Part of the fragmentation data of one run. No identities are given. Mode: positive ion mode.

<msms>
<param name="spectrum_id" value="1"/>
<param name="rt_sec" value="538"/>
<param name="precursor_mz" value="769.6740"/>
<mz>164.9852 179.0012 180.9803 182.9950 194.9963 195.9961 196.9759 197.0113 198.0106 198.9909 199.9906 210.9902 213.0066 214.0061 214.9855 215.9862 229.0014 230.0013 231.0119 232.9957 247.0119 769.6751</mz>
<intensity>11.52 25.10 13.55 4.78 28.69 6.32 10.81 38.57 7.07 19.74 4.93 14.10 42.16 7.35 23.79 4.32 32.37 6.49 4.96 7.46 13.51 100.00</intensity>
</msms>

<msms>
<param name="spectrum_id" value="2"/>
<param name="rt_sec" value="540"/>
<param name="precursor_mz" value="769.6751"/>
<mz>164.9855 179.0008 180.9798 182.9971 194.9958 196.9752 197.0113 198.0123 198.9907 199.9903 210.9904 213.0063 214.0055 214.9857 215.9851 216.9948 229.0012 230.0009 231.0098 232.9951 247.0119 769.6744</mz>
<intensity>5.96 12.24 9.57 4.61 19.01 9.24 27.61 5.44 14.16 3.35 9.39 29.08 5.23 14.67 2.79 2.27 26.27 6.23 3.81 5.25 9.45 100.00</intensity>
</msms>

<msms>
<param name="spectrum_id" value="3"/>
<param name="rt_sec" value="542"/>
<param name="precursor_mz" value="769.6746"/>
<mz>164.9851 179.0006 180.0012 180.9809 182.9950 194.9956 196.9749 197.0115 198.0128 198.9911 210.9905 213.0061 214.0061 214.9856 215.9846 217.0001 229.0010 230.0013 231.0141 232.9973 247.0113 769.6744</mz>
<intensity>12.82 19.70 4.73 17.02 6.63 32.69 13.75 42.75 7.02 25.39 15.61 47.22 7.71 23.54 4.51 5.57 41.87 7.15 5.91 7.56 13.18 100.00</intensity>
</msms>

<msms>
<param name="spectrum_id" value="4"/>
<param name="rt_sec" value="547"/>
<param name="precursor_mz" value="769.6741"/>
<mz>164.9839 179.0002 180.9800 182.9945 194.9957 195.9945 196.9752 197.0113 198.0118 198.9902 210.9908 213.0062 214.0070 214.9864 215.9871 217.0000 229.0007 230.0024 231.0079 232.9959 247.0126 769.6735</mz>
<intensity>11.97 22.81 14.25 5.93 33.13 6.14 12.30 43.60 6.52 23.06 13.46 44.78 5.75 27.59 5.16 6.82 36.99 7.06 4.94 7.68 13.48 100.00</intensity>
</msms>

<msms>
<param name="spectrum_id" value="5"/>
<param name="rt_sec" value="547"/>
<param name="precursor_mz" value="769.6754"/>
<mz>164.9854 179.0002 180.9797 182.9964 194.9959 195.9965 196.9754 197.0111 198.0112 198.9915 210.9908 213.0062 214.0077 214.9859 215.9849 217.0007 229.0017 230.0006 231.0117 232.9967 247.0125 769.6741</mz>
<intensity>11.43 26.54 15.22 7.24 36.18 7.71 13.42 39.82 7.14 24.78 16.32 55.66 9.05 21.57 4.49 5.16 44.17 6.27 4.76 7.50 15.91 100.00</intensity>
</msms>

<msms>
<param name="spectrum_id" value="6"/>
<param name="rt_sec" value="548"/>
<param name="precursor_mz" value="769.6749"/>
<mz>164.9856 179.0010 180.9801 182.9943 194.9950 195.9945 196.9752 197.0117 198.0122 198.9916 199.9909 210.9896 213.0060 214.0074 214.9866 217.0003 229.0013 230.0021 231.0139 232.9974 247.0121 769.6740</mz>
<intensity>8.56 21.95 14.62 5.99 28.78 4.72 12.51 36.69 6.63 20.52 3.77 13.31 33.86 7.67 22.49 3.80 42.65 8.08 6.03 7.23 11.94 100.00</intensity>
</msms>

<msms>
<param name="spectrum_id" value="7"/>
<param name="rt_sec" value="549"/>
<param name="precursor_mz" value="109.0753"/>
<mz>98.9472 109.0751</mz>
<intensity>6.80 100.00</intensity>
</msms>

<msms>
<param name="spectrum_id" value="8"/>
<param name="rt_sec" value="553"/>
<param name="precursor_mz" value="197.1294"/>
<mz>98.0594 113.0719 123.0875 139.1169 153.1009 154.0771 155.0748 169.1340 178.0835 197.1263</mz>
<intensity>10.21 5.36 9.95 6.88 7.91 6.38 5.10 5.61 13.53 100.00</intensity>
</msms>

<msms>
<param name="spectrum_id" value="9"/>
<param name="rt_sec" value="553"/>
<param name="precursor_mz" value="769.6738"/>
<mz>164.9848 179.0004 180.0015 180.9795 182.9961 194.9960 195.9956 196.9754 197.0113 198.0121 198.9906 210.9911 213.0060 214.0065 214.9868 229.0017 230.0032 231.0108 232.9979 247.0125 267.0905 769.6745</mz>
<intensity>6.92 14.83 3.19 10.08 4.05 17.79 4.37 10.11 25.05 3.66 16.30 7.72 27.95 4.67 14.50 22.57 5.68 4.01 4.68 7.17 2.57 100.00</intensity>
</msms>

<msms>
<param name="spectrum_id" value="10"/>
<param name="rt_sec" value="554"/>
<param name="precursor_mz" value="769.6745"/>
<mz>164.9845 179.0008 179.9989 180.9805 182.9950 194.9961 195.9962 196.9756 197.0111 198.0119 198.9909 210.9899 213.0059 214.0059 214.9857 215.9851 229.0013 230.0020 230.9988 232.9968 247.0116 769.6743</mz>
<intensity>8.44 20.07 3.81 15.34 6.02 27.61 5.56 11.55 35.38 6.87 18.96 12.90 42.90 6.87 22.89 4.39 30.91 6.62 4.87 7.23 12.06 100.00</intensity>
</msms>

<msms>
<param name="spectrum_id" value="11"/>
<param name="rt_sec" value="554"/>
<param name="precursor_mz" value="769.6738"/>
<mz>164.9852 179.0003 180.0002 180.9795 182.9926 194.9955 195.9951 196.9753 197.0107 198.0104 198.9903 199.9897 210.9913 213.0057 214.0069 214.9867 216.9965 229.0015 230.0020 232.9962 247.0113 769.6738</mz>
<intensity>8.69 16.97 3.42 10.43 4.14 22.62 4.61 7.34 29.32 5.34 14.12 3.17 13.01 31.54 6.44 18.84 3.71 29.81 5.24 5.26 10.31 100.00</intensity>
</msms>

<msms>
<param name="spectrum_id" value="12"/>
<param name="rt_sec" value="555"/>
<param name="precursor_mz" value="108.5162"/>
<mz>108.0518</mz>
<intensity>100.00</intensity>
</msms>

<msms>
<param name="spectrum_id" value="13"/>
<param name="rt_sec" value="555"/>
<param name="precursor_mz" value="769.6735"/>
<mz>164.9849 179.0006 180.9799 182.9951 194.9951 195.9952 196.9740 197.0109 198.0105 198.9909 210.9901 213.0061 214.0059 214.9859 215.9852 217.0015 229.0009 230.0009 231.0126 232.9954 247.0110 769.6746</mz>
<intensity>4.44 13.55 10.78 4.22 15.37 3.14 5.76 22.34 3.88 15.88 8.59 24.30 4.15 13.28 2.20 3.75 23.39 4.03 2.95 5.45 7.20 100.00</intensity>
</msms>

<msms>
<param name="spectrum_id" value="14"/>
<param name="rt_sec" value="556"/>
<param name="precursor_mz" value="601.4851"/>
<mz>133.0120 164.9869 179.0019 179.9988 180.9819 194.9973 196.9717 197.0124 198.0088 198.9943 210.9892 213.0036 214.9858 229.0018 229.9992 231.0156 232.9948 247.0101 267.0884 281.1034 297.0934 601.4874</mz>
<intensity>4.96 8.80 9.99 4.54 5.94 20.46 5.73 16.55 6.35 10.89 10.82 20.25 9.92 26.54 5.65 6.22 7.12 7.96 6.63 4.68 4.96 100.00</intensity>
</msms>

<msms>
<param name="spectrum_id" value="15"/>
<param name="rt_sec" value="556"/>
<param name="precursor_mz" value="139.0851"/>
<mz>79.0217 82.0634 94.0644 95.0591 109.0767 111.0550 121.0710 122.0773 139.0848</mz>
<intensity>13.98 11.35 15.28 13.98 11.79 11.79 22.71 8.29 100.00</intensity>
</msms>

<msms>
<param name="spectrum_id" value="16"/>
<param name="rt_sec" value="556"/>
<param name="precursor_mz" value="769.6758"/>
<mz>164.9857 179.0011 180.9801 182.9957 194.9962 195.9963 196.9762 197.0111 198.0109 198.9909 199.9897 210.9913 213.0067 214.0051 214.9861 217.0002 229.0010 229.9998 231.0137 232.9952 247.0117 769.6752</mz>
<intensity>8.62 17.80 13.39 5.23 27.00 5.06 9.52 36.96 6.32 18.44 4.51 13.32 38.50 6.11 20.67 5.20 36.69 5.57 3.39 5.03 10.53 100.00</intensity>
</msms>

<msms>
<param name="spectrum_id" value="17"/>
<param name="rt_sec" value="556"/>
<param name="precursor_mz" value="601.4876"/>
<mz>151.0249 164.9860 169.0358 178.9998 179.9976 180.9821 182.9959 194.9940 197.0102 198.0055 198.0220 198.9931 210.9931 213.0090 214.0069 214.9839 215.9892 217.0018 229.0012 231.0146 247.0119 601.4865</mz>
<intensity>10.22 8.87 5.79 17.61 5.91 12.07 7.02 13.92 43.85 7.51 5.79 27.22 10.71 18.47 11.21 27.34 5.05 7.26 43.36 8.75 22.90 100.00</intensity>
</msms>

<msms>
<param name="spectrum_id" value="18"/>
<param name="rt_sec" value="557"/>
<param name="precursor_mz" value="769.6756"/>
<mz>164.9856 179.0016 180.0027 180.9803 182.9948 194.9955 195.9978 196.9755 197.0111 198.0123 198.9916 210.9911 213.0066 214.0060 214.9861 215.9853 229.0021 230.0018 231.0110 232.9975 247.0132 769.6751</mz>
<intensity>5.30 13.98 2.51 10.05 4.06 20.81 2.63 8.55 25.54 3.47 14.04 6.92 27.93 4.69 15.17 3.71 24.51 4.05 3.58 4.57 6.05 100.00</intensity>
</msms>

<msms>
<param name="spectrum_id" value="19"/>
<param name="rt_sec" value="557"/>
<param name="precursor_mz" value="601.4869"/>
<mz>164.9892 179.0058 180.9837 194.9977 196.9780 197.0107 198.0105 198.9909 210.9928 212.9597 213.0085 214.0042 214.9852 215.0235 215.9876 216.9867 229.0027 230.0007 247.0090 267.0878 282.0985 601.4871</mz>
<intensity>5.01 8.26 9.75 15.04 15.04 18.85 5.11 13.83 4.83 4.83 22.38 8.07 26.46 4.64 5.85 3.99 23.22 7.24 6.22 4.92 4.27 100.00</intensity>
</msms>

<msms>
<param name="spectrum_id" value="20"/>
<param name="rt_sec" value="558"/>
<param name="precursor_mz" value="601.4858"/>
<mz>118.9979 169.0342 179.0010 180.9813 182.9927 194.9956 196.9743 197.0105 198.9885 210.9882 211.9908 213.0059 214.0102 215.0182 229.0001 230.0050 231.0022 232.9935 247.0119 248.0177 267.0895 601.4852</mz>
<intensity>5.37 4.79 33.42 17.87 9.70 17.87 15.89 32.13 21.96 8.76 5.02 34.47 13.20 5.02 45.43 14.72 9.81 9.11 11.91 5.02 5.84 100.00</intensity>
</msms>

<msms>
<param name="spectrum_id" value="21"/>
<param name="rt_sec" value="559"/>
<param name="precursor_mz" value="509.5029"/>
<mz>226.2152 243.2469 253.2635 254.2471 255.2510 256.2630 271.2754 272.2780 281.2952 282.2802 283.2818 299.3065 300.3064 491.4929 509.5051</mz>
<intensity>4.32 4.97 12.65 100.00 16.65 10.27 50.29 6.38 35.67 70.61 22.92 43.58 4.54 4.00 51.22</intensity>
</msms>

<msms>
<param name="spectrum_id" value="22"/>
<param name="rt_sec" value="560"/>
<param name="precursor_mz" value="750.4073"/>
<mz>173.1345 175.1095 237.1085 238.9994 240.9879 242.9787 254.9900 277.0196 299.0287 317.0343 331.1476 354.1714 693.3524 694.3493 695.3489 696.3553 709.2743 709.3845 710.3870 711.3754 712.3857 713.3707</mz>
<intensity>5.62 8.67 6.71 4.88 4.64 5.62 10.38 5.00 5.49 9.89 9.16 4.76 12.21 11.11 5.37 7.20 5.86 100.00 31.13 41.38 15.14 6.35</intensity>
</msms>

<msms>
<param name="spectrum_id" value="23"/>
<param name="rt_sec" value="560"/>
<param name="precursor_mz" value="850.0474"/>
<mz>197.0852 218.9480 227.9268 228.9086 240.9966 241.9392 245.9430 246.9029 246.9317 256.9911 287.0143 288.0266 340.0815 388.9930 431.8885 543.9674 635.9658 675.9717 694.0014 807.5432 807.9935 809.0111</mz>
<intensity>5.38 6.88 5.59 10.32 4.95 7.96 18.92 5.81 4.95 6.02 5.59 4.95 4.95 6.88 5.59 5.59 7.10 9.68 8.17 5.16 100.00 11.18</intensity>
</msms>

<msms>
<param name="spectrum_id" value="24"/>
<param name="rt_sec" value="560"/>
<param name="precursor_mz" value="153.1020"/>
<mz>110.0142 110.0586 123.0923 134.0615 135.0934 153.1029</mz>
<intensity>15.30 22.35 24.32 9.02 36.47 100.00</intensity>
</msms>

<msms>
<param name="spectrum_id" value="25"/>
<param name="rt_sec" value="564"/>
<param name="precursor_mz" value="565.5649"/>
<mz>281.2929 282.2785 283.2820 299.3054 300.3074 309.3260 310.2554 310.3103 311.3110 312.3079 327.3372 328.3362 531.3051 547.5575 565.5674</mz>
<intensity>7.20 90.58 17.72 28.54 4.71 13.99 4.43 100.00 12.74 4.16 41.70 9.00 4.02 5.82 62.21</intensity>
</msms>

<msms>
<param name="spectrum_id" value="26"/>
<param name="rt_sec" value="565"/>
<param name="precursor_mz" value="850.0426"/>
<mz>155.9814 178.9649 181.0558 198.9689 232.9233 236.9616 245.9306 246.9119 254.9983 255.9513 269.9338 272.9879 274.9955 308.1680 374.6892 505.1136 675.7209 675.9877 807.9943 809.0081 831.6602 850.0476</mz>
<intensity>4.78 5.93 5.55 4.78 4.97 6.31 22.18 5.35 8.03 4.97 5.16 6.31 4.78 5.55 5.55 4.78 5.93 6.88 100.00 30.79 5.35 5.16</intensity>
</msms>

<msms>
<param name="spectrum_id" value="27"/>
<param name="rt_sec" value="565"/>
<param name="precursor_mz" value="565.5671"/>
<mz>281.2948 282.2793 283.2847 284.2830 299.3037 300.3133 309.3287 310.3111 311.3140 327.3389 328.3392 565.5676</mz>
<intensity>28.86 100.00 14.34 8.51 57.62 7.86 21.46 93.51 22.85 28.49 8.51 86.77</intensity>
</msms>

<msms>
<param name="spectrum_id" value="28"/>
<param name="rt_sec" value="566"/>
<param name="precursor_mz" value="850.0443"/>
<mz>163.9454 185.9489 195.9865 228.9048 238.9547 245.9386 246.9229 247.9294 248.9093 254.9679 266.9234 267.0251 297.9321 306.9337 328.9716 329.0035 583.9543 675.9838 789.9726 807.9929 809.0078 809.9570</mz>
<intensity>6.85 12.96 7.82 6.11 5.62 11.00 29.10 19.80 8.56 6.11 6.85 7.09 8.56 6.11 5.87 6.60 7.09 16.63 7.09 100.00 17.36 6.11</intensity>
</msms>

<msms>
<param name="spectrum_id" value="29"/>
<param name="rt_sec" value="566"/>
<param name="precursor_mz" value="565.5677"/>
<mz>281.2949 282.2795 283.2829 299.3072 309.3257 310.3109 311.3119 327.3372 328.3422 565.5699</mz>
<intensity>27.37 100.00 16.55 31.69 18.65 73.24 29.22 51.27 9.79 73.58</intensity>
</msms>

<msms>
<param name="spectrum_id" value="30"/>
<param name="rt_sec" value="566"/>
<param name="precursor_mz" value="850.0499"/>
<mz>164.9530 168.0961 173.9936 201.9622 207.9498 212.9146 227.9309 245.9313 246.9247 248.9096 274.9958 286.0039 297.0701 299.9282 349.9949 442.1984 655.9771 806.8434 807.9934 809.0012 809.0775 829.6306</mz>
<intensity>10.97 7.65 8.67 6.88 9.69 11.48 6.38 6.38 7.40 9.44 7.65 6.63 7.40 15.56 6.88 8.93 9.95 9.69 100.00 16.32 6.12 7.40</intensity>
</msms>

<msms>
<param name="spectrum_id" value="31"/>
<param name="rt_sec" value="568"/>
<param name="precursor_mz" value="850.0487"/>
<mz>151.0435 173.9911 183.9468 184.9646 194.9974 218.9609 227.9312 239.1505 243.9436 262.9530 299.9358 308.0094 451.9660 675.9113 675.9803 676.1740 807.8207 808.0021 808.9562 809.0120 831.5840 850.0475</mz>
<intensity>6.65 6.38 8.78 6.92 7.45 6.12 16.22 8.25 8.25 6.12 7.71 6.38 9.58 6.38 12.23 6.12 7.98 100.00 8.51 47.61 9.84 15.16</intensity>
</msms>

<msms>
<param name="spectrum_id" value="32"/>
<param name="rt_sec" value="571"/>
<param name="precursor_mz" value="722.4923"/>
<mz>147.1163 251.0476 252.0457 327.0774 328.0805 383.1418 384.1483 439.2023 440.2017 495.2657 496.2699 497.2617 551.3231 552.3391 607.3940 608.3941 609.3972 663.4536 664.4586 665.4614 685.4365 686.4463</mz>
<intensity>7.12 16.63 5.62 36.06 5.31 22.31 9.25 58.06 14.75 64.94 29.61 5.56 24.88 9.75 35.82 9.88 6.81 100.00 59.18 6.12 52.73 16.25</intensity>
</msms>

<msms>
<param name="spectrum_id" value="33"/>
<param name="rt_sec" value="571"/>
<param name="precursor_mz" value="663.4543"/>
<mz>251.0472 307.1133 327.0756 328.0819 363.1701 383.1396 384.1461 439.2029 440.2072 495.2645 496.2693 497.2697 551.3289 552.3302 607.3917 608.3931 609.3983 663.4534</mz>
<intensity>17.10 4.28 38.18 6.82 4.05 38.23 9.64 65.33 16.60 64.11 25.22 4.07 39.89 11.74 98.83 37.38 8.42 100.00</intensity>
</msms>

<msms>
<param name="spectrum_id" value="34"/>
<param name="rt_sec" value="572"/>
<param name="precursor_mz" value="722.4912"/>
<mz>251.0462 327.0786 328.0791 383.1384 384.1390 439.2018 440.2101 495.2652 496.2677 497.2762 551.3303 607.3923 608.3961 663.4532 664.4553 665.4605 685.4338 686.4351</mz>
<intensity>11.88 28.47 4.23 17.59 4.10 33.08 13.70 64.11 17.02 5.13 14.27 21.64 8.73 100.00 39.79 7.06 37.35 9.86</intensity>
</msms>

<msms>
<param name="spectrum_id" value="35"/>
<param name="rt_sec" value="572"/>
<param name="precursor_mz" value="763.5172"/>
<mz>100.1113 101.0702 102.0702 102.1256 164.9851 169.0334 178.9997 180.9749 194.9942 196.9746 197.0121 198.9905 212.9782 213.0064 214.9848 229.0024 232.9966 247.0148 257.0167</mz>
<intensity>4.04 100.00 7.54 5.66 6.26 7.07 10.64 6.67 20.07 4.98 22.35 7.34 4.04 14.69 8.08 14.14 7.21 12.52 4.24</intensity>
</msms>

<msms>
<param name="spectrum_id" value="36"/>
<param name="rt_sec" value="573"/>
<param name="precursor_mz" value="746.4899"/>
<mz>83.0573 84.0425 224.9868 229.0010 240.9845 256.9789 270.9918 325.0786 327.0763 328.0900 343.0908 383.1448 439.2084 440.2079 495.2686 496.2713 551.3300 607.3748 608.3943 663.4523 664.4509 743.6562</mz>
<intensity>25.85 28.20 16.24 10.25 35.69 21.58 9.83 10.89 19.45 11.32 9.61 11.32 30.13 13.24 41.67 13.04 11.96 18.80 16.88 100.00 39.75 13.89</intensity>
</msms>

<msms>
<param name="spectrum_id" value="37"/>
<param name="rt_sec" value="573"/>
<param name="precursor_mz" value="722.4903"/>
<mz>233.0384 251.0479 307.1096 327.0770 328.0769 383.1398 384.1422 439.2026 440.2068 495.1701 495.2674 496.2661 497.2516 551.3261 552.3314 607.3925 608.3923 663.4542 664.4581 665.4556 685.4380 686.4373</mz>
<intensity>4.41 15.98 4.10 25.00 6.56 17.72 7.58 50.49 20.59 4.71 58.69 24.28 4.71 22.23 11.88 35.86 10.45 100.00 51.42 8.09 31.35 15.06</intensity>
</msms>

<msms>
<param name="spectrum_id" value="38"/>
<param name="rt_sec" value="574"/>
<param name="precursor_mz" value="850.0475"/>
<mz>175.9873 241.9381 243.9487 245.9439 299.9245 315.9495 319.9373 431.9509 451.9572 515.2786 563.9738 583.9706 675.9778 808.0037 808.0977 808.9932 810.0085 850.0583</mz>
<intensity>4.46 4.72 5.51 7.22 4.33 4.07 5.25 4.59 7.22 4.20 6.30 4.07 9.06 100.00 6.56 28.61 4.86 21.52</intensity>
</msms>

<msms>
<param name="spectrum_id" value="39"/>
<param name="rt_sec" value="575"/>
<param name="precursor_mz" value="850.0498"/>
<mz>196.9661 228.9119 245.9408 246.9129 256.0090 299.9166 322.9214 339.9818 344.9377 348.9836 451.9512 563.9617 564.9549 667.2636 675.9811 808.0021 809.0073 810.0071 811.0068 811.5902 815.2453 847.5944</mz>
<intensity>6.13 7.84 5.15 10.54 8.83 7.35 6.86 6.62 5.15 7.35 9.56 5.64 9.31 6.62 26.95 100.00 22.79 8.83 7.60 5.88 5.39 5.64</intensity>
</msms>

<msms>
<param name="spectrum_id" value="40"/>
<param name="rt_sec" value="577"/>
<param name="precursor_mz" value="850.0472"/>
<mz>97.0982 164.9587 175.9855 212.9100 214.9876 234.9603 245.9387 246.9206 248.9176 255.0114 279.9564 299.9301 319.9419 321.9621 359.9475 411.9474 431.9504 585.9756 663.3212 675.9890 808.0023 809.0102</mz>
<intensity>5.85 16.10 9.27 10.73 6.34 5.61 23.17 8.78 11.95 7.81 6.34 9.27 8.54 9.27 9.27 5.85 6.59 6.10 9.51 16.35 100.00 6.83</intensity>
</msms>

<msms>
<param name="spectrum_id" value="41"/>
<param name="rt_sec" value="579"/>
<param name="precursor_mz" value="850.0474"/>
<mz>175.9897 215.9508 225.9243 238.9527 244.9284 245.9311 246.9258 248.9165 254.9982 270.9915 299.9238 343.9362 451.9388 471.9502 500.9978 584.9573 655.9633 675.9562 695.9844 808.0040 809.0024 850.0486</mz>
<intensity>10.38 9.84 8.20 8.20 8.74 9.56 7.92 10.66 11.20 7.38 10.11 6.83 6.83 7.10 8.20 7.65 8.47 9.56 9.84 100.00 27.32 16.66</intensity>
</msms>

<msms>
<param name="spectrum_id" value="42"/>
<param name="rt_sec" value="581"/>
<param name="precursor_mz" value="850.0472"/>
<mz>193.9943 245.9360 441.9936 675.9598 807.9951 809.0025 850.0527</mz>
<intensity>4.08 7.07 4.08 4.22 100.00 16.74 13.20</intensity>
</msms>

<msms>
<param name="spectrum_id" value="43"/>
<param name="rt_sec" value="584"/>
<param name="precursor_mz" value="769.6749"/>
<mz>164.9851 179.0005 180.0013 180.9808 194.9948 195.9951 196.9759 197.0109 198.0119 198.9920 200.9825 210.9907 213.0061 214.0054 214.9857 215.9861 229.0002 230.0006 231.0118 232.9970 247.0113 769.6743</mz>
<intensity>5.49 12.16 2.22 8.22 17.61 3.65 4.29 19.34 3.37 10.93 2.37 5.68 24.74 2.99 12.81 2.43 21.85 5.19 2.97 3.25 6.11 100.00</intensity>
</msms>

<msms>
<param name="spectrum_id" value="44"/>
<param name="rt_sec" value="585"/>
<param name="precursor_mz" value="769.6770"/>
<mz>164.9850 179.0008 180.9812 181.9787 182.9944 194.9961 196.9760 197.0103 198.0085 198.9899 210.9907 211.9908 213.0062 214.0098 214.9852 216.9973 229.0002 230.0013 231.0173 232.9970 247.0114 769.6754</mz>
<intensity>9.23 9.70 10.60 2.57 3.42 17.70 8.26 20.65 3.42 14.20 10.49 2.63 26.32 4.86 16.55 3.56 21.69 2.18 3.10 4.28 5.76 100.00</intensity>
</msms>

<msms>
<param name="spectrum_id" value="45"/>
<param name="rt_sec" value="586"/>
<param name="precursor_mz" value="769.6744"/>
<mz>164.9835 178.9998 180.0005 180.9800 182.9951 194.9959 196.9731 197.0115 198.0118 198.9912 210.9884 213.0059 214.0070 214.9859 217.0012 229.0022 230.0010 231.0096 232.9968 247.0108 281.1063 769.6740</mz>
<intensity>7.49 13.85 2.87 6.13 3.33 18.07 6.58 22.35 2.87 16.74 8.71 25.20 8.40 17.74 3.18 25.51 4.93 4.19 3.21 10.00 2.73 100.00</intensity>
</msms>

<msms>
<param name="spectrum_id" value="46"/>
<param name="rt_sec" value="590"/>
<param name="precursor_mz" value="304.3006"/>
<mz>91.0529 137.0023 183.1140 212.2436 213.0969 226.1788 302.2136 302.2998 304.3002</mz>
<intensity>26.59 5.78 8.67 10.11 6.36 7.81 6.65 21.68 100.00</intensity>
</msms>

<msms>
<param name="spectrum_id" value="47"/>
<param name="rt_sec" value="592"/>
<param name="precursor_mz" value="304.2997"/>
<mz>91.0549 109.0968 110.0613 176.1040 212.2358 260.1230 302.2558 302.3067 304.3022</mz>
<intensity>12.18 6.30 6.72 4.41 19.12 10.08 4.62 18.70 100.00</intensity>
</msms>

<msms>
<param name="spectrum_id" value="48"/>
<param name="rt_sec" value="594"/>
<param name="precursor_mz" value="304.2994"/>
<mz>91.0529 92.0580 212.1101 212.2371 213.2403 223.1222 244.1408 284.2364 290.1083 302.3230 304.3018</mz>
<intensity>33.40 6.56 5.53 11.47 3.49 4.51 5.94 6.15 3.69 5.12 100.00</intensity>
</msms>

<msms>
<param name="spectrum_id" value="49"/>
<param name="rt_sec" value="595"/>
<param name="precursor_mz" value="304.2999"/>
<mz>89.0705 91.0525 137.0074 162.0945 212.2295 248.1013 302.2490 302.3100 304.3016</mz>
<intensity>10.03 36.99 7.21 10.03 5.96 8.47 8.15 13.17 100.00</intensity>
</msms>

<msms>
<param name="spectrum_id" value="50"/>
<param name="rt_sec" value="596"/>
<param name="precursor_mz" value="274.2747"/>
<mz>88.0739 90.9770 143.0620 173.0991 174.1071 176.1888 202.0786 230.0190 233.1990 256.2703 274.2752</mz>
<intensity>12.76 8.64 10.29 8.23 10.29 12.35 19.75 8.64 4.94 11.11 100.00</intensity>
</msms>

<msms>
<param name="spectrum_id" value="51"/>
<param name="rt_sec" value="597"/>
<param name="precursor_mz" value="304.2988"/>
<mz>91.0522 92.0599 113.0588 179.0928 212.2379 225.1143 243.1723 246.0864 275.2241 302.3041 304.3004</mz>
<intensity>9.00 7.20 4.63 5.40 6.17 6.94 5.91 7.71 7.45 15.69 100.00</intensity>
</msms>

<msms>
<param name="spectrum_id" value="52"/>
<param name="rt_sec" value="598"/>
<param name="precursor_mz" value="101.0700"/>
<mz>100.1099 100.9431 101.0705</mz>
<intensity>13.56 5.08 100.00</intensity>
</msms>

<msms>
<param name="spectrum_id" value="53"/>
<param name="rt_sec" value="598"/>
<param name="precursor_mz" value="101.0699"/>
<mz>83.0857 101.0696</mz>
<intensity>11.58 100.00</intensity>
</msms>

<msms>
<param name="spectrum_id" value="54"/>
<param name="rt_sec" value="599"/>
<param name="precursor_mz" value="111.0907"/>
<mz>88.0033 97.0079 98.0055 106.0107 111.0911</mz>
<intensity>5.05 21.97 6.57 6.06 100.00</intensity>
</msms>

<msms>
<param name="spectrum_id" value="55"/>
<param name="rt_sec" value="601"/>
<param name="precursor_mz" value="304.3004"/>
<mz>90.9734 91.0525 92.0574 102.0462 110.0669 141.9818 150.9994 187.0867 200.8642 212.2378 214.0706 214.2404 218.8931 233.0444 238.9001 244.1440 260.9914 288.2254 302.2028 302.3084 304.3000</mz>
<intensity>4.97 26.07 1.22 2.64 1.93 2.43 3.45 2.13 2.33 13.49 1.93 1.52 2.43 1.52 1.32 1.32 3.35 1.42 1.42 9.74 100.00</intensity>
</msms>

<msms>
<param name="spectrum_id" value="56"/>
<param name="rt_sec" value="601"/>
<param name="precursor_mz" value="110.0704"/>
<mz>83.9954 88.0031 96.0091 97.0086 98.0063 100.0133 106.0142 107.0121 110.0698</mz>
<intensity>5.80 54.98 13.39 100.00 13.01 12.45 45.97 7.12 7.21</intensity>
</msms>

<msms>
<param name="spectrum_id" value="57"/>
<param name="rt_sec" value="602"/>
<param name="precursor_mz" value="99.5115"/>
<mz>78.9988 88.0034 89.0011 97.0086 98.0062</mz>
<intensity>9.12 34.45 9.06 100.00 19.45</intensity>
</msms>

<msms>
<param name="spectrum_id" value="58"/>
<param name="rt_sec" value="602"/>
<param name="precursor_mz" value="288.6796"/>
<mz>86.0943 110.0712 111.0691 116.0691 117.9554 137.0170 150.9569 157.9807 161.1050 175.1036 178.1367 193.8777 200.8758 223.1549 242.9353 251.1494 252.1555 253.1669 255.9149 258.9245 271.9216 286.8803</mz>
<intensity>27.54 78.81 26.27 100.00 16.10 18.23 14.83 12.71 12.71 13.56 35.60 12.71 13.56 100.00 15.26 59.33 40.26 14.40 14.40 17.37 15.67 43.21</intensity>
</msms>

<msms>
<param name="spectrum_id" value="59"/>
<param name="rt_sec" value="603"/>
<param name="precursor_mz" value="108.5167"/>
<mz>77.9974 78.9976 86.0057 87.0022 88.0034 88.9997 90.9464 94.0088 95.0103 95.1219 96.0083 97.0078 97.0330 98.0119 98.9554 99.9487 100.0163 105.0133 106.0109 107.0125</mz>
<intensity>11.38 10.11 6.70 74.95 30.83 8.72 5.31 4.30 17.19 4.05 100.00 59.28 6.07 25.54 6.32 5.06 4.17 9.36 17.70 14.54</intensity>
</msms>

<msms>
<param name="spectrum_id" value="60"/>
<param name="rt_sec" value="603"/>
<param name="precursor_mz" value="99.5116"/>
<mz>78.9979 87.0031 88.0039 89.0006 96.0079 97.0087 98.0074</mz>
<intensity>8.24 8.54 29.20 13.53 9.45 100.00 22.60</intensity>
</msms>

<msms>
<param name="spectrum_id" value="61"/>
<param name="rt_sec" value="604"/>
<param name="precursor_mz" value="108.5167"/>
<mz>77.9977 86.0056 87.0033 95.0107 96.0086 97.0080 98.0126 105.0132 106.0125</mz>
<intensity>4.47 12.99 100.00 14.21 97.90 10.73 14.77 12.90 7.92</intensity>
</msms>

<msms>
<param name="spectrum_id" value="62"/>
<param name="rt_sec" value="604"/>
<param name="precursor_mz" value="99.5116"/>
<mz>87.0035 88.0034 89.0027 90.9455 92.9469 96.0081 97.0081 98.0066</mz>
<intensity>44.26 38.11 11.79 6.73 4.27 59.67 100.00 29.42</intensity>
</msms>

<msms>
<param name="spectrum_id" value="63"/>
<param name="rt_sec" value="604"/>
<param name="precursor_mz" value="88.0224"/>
<mz>74.9388 77.9974 86.0052</mz>
<intensity>5.88 48.04 100.00</intensity>
</msms>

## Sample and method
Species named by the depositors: Escherichia coli
MS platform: maXis 4G
Medium: tryptic soy broth
Extract: solid-phase extraction, methanol eluate
Material: culture supernatant
Title: AMG Bloom Attack
Tags: bacteria, cultures, bloom
MassIVE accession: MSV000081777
